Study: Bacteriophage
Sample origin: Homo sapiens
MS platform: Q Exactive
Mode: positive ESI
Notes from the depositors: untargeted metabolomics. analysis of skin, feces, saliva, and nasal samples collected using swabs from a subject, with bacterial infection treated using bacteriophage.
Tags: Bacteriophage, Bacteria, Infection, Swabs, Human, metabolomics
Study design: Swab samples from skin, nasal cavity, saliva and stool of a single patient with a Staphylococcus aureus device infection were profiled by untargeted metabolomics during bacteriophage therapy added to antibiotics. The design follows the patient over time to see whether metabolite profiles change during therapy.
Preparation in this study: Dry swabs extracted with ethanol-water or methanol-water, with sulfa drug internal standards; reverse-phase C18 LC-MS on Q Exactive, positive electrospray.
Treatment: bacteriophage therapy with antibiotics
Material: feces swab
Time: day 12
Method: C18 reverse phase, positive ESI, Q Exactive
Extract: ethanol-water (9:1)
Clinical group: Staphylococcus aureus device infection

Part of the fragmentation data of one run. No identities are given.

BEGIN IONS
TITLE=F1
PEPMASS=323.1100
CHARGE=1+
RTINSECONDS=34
323.1111 100
211.9824 8
193.1454 8
174.1782 6
60.0815 5
END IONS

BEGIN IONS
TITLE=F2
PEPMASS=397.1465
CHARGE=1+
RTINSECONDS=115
397.1442 100
235.0941 15
234.0869 14
200.9146 8
70.0455 6
END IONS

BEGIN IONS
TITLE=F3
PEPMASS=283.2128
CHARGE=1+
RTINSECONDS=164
283.2130 19
112.0870 72
70.0655 100
END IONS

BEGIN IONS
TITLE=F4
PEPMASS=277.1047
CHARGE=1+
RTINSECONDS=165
277.1050 100
259.1703 7
201.1271 5
191.1067 8
181.0497 7
175.1120 4
157.1015 4
151.0751 5
149.0963 4
145.1009 4
135.0806 5
125.0966 6
125.0599 6
123.0809 5
121.1009 4
121.0645 4
119.0856 4
109.0647 7
END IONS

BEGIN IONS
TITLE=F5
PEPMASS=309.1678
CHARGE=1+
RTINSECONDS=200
309.1675 100
291.1953 10
291.1580 8
273.1836 6
273.1504 6
205.1225 6
137.0961 5
135.0807 6
123.0804 6
121.1009 7
119.0859 7
111.0805 5
109.0649 8
107.0859 6
99.0440 8
93.0701 6
81.0701 8
71.0496 6
END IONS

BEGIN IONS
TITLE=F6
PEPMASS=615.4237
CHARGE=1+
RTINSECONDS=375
615.4240 100
436.1997 5
401.2253 4
133.0862 15
91.9040 5
89.0599 16
89.0098 5
85.1011 10
82.9495 4
81.0706 6
73.0650 6
71.0858 8
59.0496 10
57.0704 8
END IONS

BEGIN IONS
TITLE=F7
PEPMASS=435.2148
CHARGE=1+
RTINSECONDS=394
435.2144 100
324.6786 7
248.7170 8
223.9186 8
201.1252 7
183.1563 6
167.9502 7
109.1013 7
107.0858 8
95.0855 14
89.0598 14
85.1012 6
81.0703 8
71.0858 9
69.0702 7
62.0844 6
57.0706 8
56.0091 6
END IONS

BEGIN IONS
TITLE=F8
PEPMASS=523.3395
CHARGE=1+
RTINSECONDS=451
523.3392 100
372.1704 4
294.9148 4
170.9100 4
133.9295 3
66.0329 4
60.0450 10
59.0496 10
END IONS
